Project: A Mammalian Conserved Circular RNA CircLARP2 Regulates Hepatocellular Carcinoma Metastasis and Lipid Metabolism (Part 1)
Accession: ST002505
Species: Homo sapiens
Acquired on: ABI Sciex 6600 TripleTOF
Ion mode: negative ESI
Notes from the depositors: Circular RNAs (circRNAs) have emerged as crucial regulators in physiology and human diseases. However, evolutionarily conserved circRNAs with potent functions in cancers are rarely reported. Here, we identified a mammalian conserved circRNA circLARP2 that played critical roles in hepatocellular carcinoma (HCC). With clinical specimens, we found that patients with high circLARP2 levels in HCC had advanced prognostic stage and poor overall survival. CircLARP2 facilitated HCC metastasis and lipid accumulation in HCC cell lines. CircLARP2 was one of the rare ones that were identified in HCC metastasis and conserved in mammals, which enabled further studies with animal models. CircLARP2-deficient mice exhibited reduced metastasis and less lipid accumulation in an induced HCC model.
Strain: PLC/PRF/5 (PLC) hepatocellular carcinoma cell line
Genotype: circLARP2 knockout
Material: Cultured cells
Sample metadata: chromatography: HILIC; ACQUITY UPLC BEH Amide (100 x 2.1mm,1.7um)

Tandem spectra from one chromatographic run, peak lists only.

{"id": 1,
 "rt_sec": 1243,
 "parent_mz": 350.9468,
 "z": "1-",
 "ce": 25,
 "peak_list": [[89.0238, 18], [98.9557, 31], [102.9560, 36], [118.8697, 15], [142.9459, 45], [146.9653, 92], [146.9822, 100], [157.0117, 39], [224.1329, 16], [236.1054, 52], [283.2640, 87], [293.1792, 18], [333.0076, 22]]}

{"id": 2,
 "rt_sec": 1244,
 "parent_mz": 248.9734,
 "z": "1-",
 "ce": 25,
 "peak_list": [[112.9849, 100], [180.9728, 2], [248.9740, 46]]}

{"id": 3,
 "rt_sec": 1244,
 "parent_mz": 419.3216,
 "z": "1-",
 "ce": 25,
 "peak_list": [[112.9857, 59], [116.8784, 48], [146.9658, 95], [146.9815, 76], [157.0114, 80], [215.2187, 100]]}

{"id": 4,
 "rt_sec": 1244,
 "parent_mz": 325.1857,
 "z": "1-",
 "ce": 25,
 "peak_list": [[92.9273, 1], [102.9561, 1], [104.9531, 4], [119.9464, 1], [121.9430, 2], [144.9042, 1], [186.8029, 1], [189.0080, 1], [216.2624, 1], [265.1468, 1], [325.1855, 100]]}

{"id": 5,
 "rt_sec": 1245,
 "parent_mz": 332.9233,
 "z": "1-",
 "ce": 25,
 "peak_list": [[93.8944, 2], [112.9849, 100], [146.9657, 3], [180.9730, 6], [196.9618, 3], [242.2404, 3], [265.1477, 18], [273.0854, 2]]}

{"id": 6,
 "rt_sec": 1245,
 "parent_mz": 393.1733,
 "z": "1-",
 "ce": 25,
 "peak_list": [[97.9778, 7], [102.9561, 14], [104.9534, 28], [112.9850, 9], [188.8939, 11], [189.0073, 9], [283.8177, 8], [319.9846, 9], [325.1855, 100], [352.8456, 9]]}

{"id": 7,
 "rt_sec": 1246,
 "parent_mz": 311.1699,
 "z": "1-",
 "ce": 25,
 "peak_list": [[92.9273, 4], [94.1013, 1], [104.9527, 1], [146.9605, 2], [174.9560, 24], [275.2350, 1], [311.1697, 100]]}

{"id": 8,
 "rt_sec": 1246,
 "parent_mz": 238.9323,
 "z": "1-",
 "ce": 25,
 "peak_list": [[102.9560, 100], [112.9849, 8], [170.9445, 2]]}

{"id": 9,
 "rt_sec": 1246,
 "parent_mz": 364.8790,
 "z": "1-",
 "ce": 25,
 "peak_list": [[80.0410, 5], [82.8994, 6], [92.9273, 100], [102.9560, 72], [160.9147, 11], [170.9443, 8], [228.9027, 32], [297.1534, 23]]}

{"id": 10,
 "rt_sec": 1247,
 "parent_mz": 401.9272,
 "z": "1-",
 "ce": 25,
 "peak_list": [[111.0785, 7], [112.9849, 8], [129.9753, 100], [146.9655, 6], [197.9632, 13], [206.9187, 6], [394.0891, 7]]}

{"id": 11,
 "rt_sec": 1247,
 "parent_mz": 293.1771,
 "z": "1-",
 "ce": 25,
 "peak_list": [[89.0237, 56], [92.9273, 7], [112.9848, 7], [151.1986, 5], [156.8959, 8], [157.0114, 62], [208.0630, 6], [220.1465, 16], [221.1552, 71], [236.1060, 100], [273.8591, 5], [293.1793, 50]]}

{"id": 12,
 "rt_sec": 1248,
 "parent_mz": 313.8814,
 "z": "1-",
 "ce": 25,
 "peak_list": [[94.5399, 6], [119.9463, 100], [214.0257, 17]]}

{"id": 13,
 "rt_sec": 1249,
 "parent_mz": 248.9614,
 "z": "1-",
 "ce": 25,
 "peak_list": [[112.9849, 100]]}

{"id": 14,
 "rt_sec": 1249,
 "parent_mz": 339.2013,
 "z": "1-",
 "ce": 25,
 "peak_list": [[92.9275, 2], [102.9560, 2], [112.9848, 2], [119.9460, 3], [124.0332, 1], [129.9750, 1], [203.9369, 2], [215.7603, 1], [339.2011, 100]]}

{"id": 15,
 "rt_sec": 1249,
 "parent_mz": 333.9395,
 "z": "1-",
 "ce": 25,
 "peak_list": [[112.9848, 5], [113.9889, 3], [129.9752, 100], [197.9642, 3], [276.1006, 3]]}

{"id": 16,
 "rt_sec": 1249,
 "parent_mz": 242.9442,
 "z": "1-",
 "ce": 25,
 "peak_list": [[92.9271, 3], [122.8938, 8], [146.9607, 23], [174.9559, 100], [175.0967, 2], [189.0076, 3], [215.2338, 5]]}

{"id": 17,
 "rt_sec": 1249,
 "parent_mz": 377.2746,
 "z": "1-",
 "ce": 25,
 "peak_list": [[104.9532, 100], [112.9849, 26], [134.9829, 7], [157.0111, 13], [163.1155, 7], [172.9409, 18], [240.9294, 14], [295.2207, 8], [325.0700, 7]]}

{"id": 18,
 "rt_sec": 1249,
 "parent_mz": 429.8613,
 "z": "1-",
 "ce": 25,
 "peak_list": [[76.6377, 23], [85.7268, 25], [103.6928, 23], [156.6881, 25], [173.5896, 24], [225.8981, 100]]}

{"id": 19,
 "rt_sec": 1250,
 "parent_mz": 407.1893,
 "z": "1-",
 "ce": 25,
 "peak_list": [[92.9273, 16], [102.9559, 13], [112.9849, 14], [119.9467, 19], [217.9005, 11], [339.2008, 100]]}

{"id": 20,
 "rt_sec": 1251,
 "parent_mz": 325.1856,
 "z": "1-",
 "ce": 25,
 "peak_list": [[102.9559, 1], [104.9531, 5], [112.9847, 1], [119.9460, 2], [121.9432, 2], [129.9750, 1], [144.9031, 1], [189.0083, 2], [216.2556, 1], [244.2457, 1], [265.1488, 1], [325.1856, 100]]}

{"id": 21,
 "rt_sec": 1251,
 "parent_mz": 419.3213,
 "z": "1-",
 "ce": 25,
 "peak_list": [[112.9853, 50], [146.9653, 100], [146.9828, 87], [351.1364, 56], [408.8385, 48]]}

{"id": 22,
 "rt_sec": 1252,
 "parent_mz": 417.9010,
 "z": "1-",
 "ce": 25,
 "peak_list": [[80.5656, 29], [99.1094, 32], [100.3257, 32], [125.2567, 33], [129.9753, 100], [192.3329, 42], [213.8706, 37], [410.5653, 40]]}

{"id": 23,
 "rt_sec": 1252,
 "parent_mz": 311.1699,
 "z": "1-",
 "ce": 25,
 "peak_list": [[92.9271, 3], [102.9557, 1], [146.9607, 2], [158.9756, 1], [174.9559, 22], [242.9446, 1], [292.8119, 1], [311.1697, 100]]}

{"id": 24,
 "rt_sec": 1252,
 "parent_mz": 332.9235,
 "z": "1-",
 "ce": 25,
 "peak_list": [[86.0266, 3], [112.9850, 100], [146.9652, 3], [180.9732, 10], [196.8869, 3], [203.7745, 3], [213.8691, 8], [265.1485, 15]]}

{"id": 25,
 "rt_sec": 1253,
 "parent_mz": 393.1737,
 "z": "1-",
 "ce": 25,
 "peak_list": [[102.9568, 15], [104.9532, 30], [112.9847, 10], [158.0918, 6], [172.9417, 9], [216.0567, 16], [325.1855, 100]]}

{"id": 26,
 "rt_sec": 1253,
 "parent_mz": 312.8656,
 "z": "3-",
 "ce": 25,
 "peak_list": [[77.1531, 19], [83.1118, 23], [92.9272, 100], [94.9245, 67], [96.0322, 18], [102.9563, 96], [139.9947, 27], [151.9386, 21], [198.2609, 21], [214.8584, 35], [214.8783, 37], [244.8977, 37]]}

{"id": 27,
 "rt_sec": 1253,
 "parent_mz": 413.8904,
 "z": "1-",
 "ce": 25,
 "peak_list": [[189.5602, 22], [209.9270, 100], [293.4017, 24]]}

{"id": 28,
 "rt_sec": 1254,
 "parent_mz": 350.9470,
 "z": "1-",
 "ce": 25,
 "peak_list": [[89.0236, 17], [98.9561, 23], [102.9561, 29], [114.9507, 14], [142.9457, 19], [146.9654, 83], [146.9825, 100], [157.0110, 32], [183.8086, 14], [236.1052, 38], [283.2666, 76], [293.1783, 32], [307.0238, 26], [333.0014, 22]]}

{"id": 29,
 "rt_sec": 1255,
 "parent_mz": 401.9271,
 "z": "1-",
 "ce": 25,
 "peak_list": [[112.9853, 12], [129.9753, 100], [197.9631, 12], [312.2753, 5]]}

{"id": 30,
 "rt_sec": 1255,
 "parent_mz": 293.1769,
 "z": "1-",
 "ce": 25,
 "peak_list": [[89.0235, 69], [92.9271, 14], [112.9852, 9], [157.0112, 87], [215.0003, 12], [220.1467, 24], [221.1548, 90], [224.9961, 7], [236.1063, 100], [293.1792, 69]]}
